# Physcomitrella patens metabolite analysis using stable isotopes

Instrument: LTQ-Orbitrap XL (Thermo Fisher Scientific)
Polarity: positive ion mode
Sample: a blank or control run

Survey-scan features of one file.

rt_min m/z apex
56.28 422.238 6.5e3
56.28 523.331 6.4e3
56.28 540.462 6.1e3
56.28 743.623 5.8e3
56.33 586.431 1.3e4
56.33 434.420 1.1e4
56.33 626.535 9.9e3
56.33 638.608 8.4e3
56.33 614.535 6.8e3
56.33 502.337 6.2e3
56.37 926.267 1.5e4
56.37 998.288 1.4e4
56.37 645.477 1.1e4
56.37 832.578 8.8e3
56.37 668.618 8.6e3
56.37 637.471 8.0e3
56.37 574.431 7.8e3
56.37 586.343 7.6e3
56.37 590.426 7.5e3
56.37 512.467 7.4e3
56.37 715.592 7.1e3
56.37 414.358 6.7e3
56.37 782.687 6.5e3
56.37 1008.364 6.0e3
56.37 1078.818 5.7e3
56.37 526.446 5.0e3
56.41 558.407 1.7e4
56.41 745.565 8.5e3
56.46 654.603 1.5e4
56.46 368.228 1.5e4
56.46 716.229 1.1e4
56.46 374.254 1.0e4
56.46 709.514 1.0e4
56.46 748.557 9.8e3
56.46 624.556 9.7e3
56.46 678.515 9.5e3
56.46 853.248 9.5e3
56.46 526.483 9.5e3
56.46 1073.307 9.3e3
56.46 700.609 9.3e3
56.46 751.496 9.3e3
56.46 848.572 9.2e3
56.46 634.380 8.7e3
56.46 617.482 8.6e3
56.46 606.348 8.2e3
56.46 746.578 8.2e3
56.46 498.327 8.2e3
56.46 784.666 8.0e3
56.46 548.379 7.3e3
56.46 534.367 7.2e3
56.46 488.358 7.2e3
56.46 798.682 7.1e3
56.46 929.225 7.1e3
56.46 347.149 6.8e3
56.46 542.441 6.6e3
56.46 550.628 6.3e3
56.46 656.582 6.2e3
56.46 717.607 6.2e3
56.46 479.304 6.2e3
56.46 911.704 6.2e3
56.46 740.603 6.1e3
56.46 713.612 6.1e3
56.46 620.436 5.9e3
56.50 792.244 8.8e3
56.50 444.295 6.2e3
56.54 1265.587 7.3e3
56.54 958.295 6.7e3
56.54 550.358 5.9e3
56.59 614.462 8.3e3
56.59 644.546 7.9e3
56.59 231.994 7.6e3
56.59 324.073 6.3e3
56.59 629.195 5.2e3
56.64 536.488 1.8e4
56.64 463.807 1.7e4
56.64 525.854 1.4e4
56.64 945.199 1.1e4
56.64 1072.307 8.8e3
56.64 107.967 8.2e3
56.64 560.343 5.8e3
56.68 852.248 1.9e4
56.68 706.510 1.8e4
56.68 740.501 1.7e4
56.68 999.289 1.6e4
56.68 146.980 1.4e4
56.68 1086.323 1.1e4
56.68 871.180 9.9e3
56.68 354.336 9.5e3
56.68 506.478 9.1e3
56.68 1124.680 8.9e3
56.68 147.016 8.6e3
56.68 797.161 8.1e3
56.68 788.551 8.0e3
56.68 123.941 8.0e3
56.68 961.644 7.9e3
56.68 588.447 7.6e3
56.68 790.531 7.4e3
56.68 686.593 7.2e3
56.68 1106.335 6.9e3
56.68 454.425 6.8e3
56.68 526.431 6.5e3
56.68 648.468 6.4e3
56.68 372.274 5.6e3
56.68 610.343 5.5e3
56.73 510.488 1.7e4
56.73 546.436 1.2e4
56.73 479.822 9.4e3
56.73 855.206 8.7e3
56.82 228.195 1.7e4
56.82 578.388 1.7e4
56.85 277.860 1.9e4
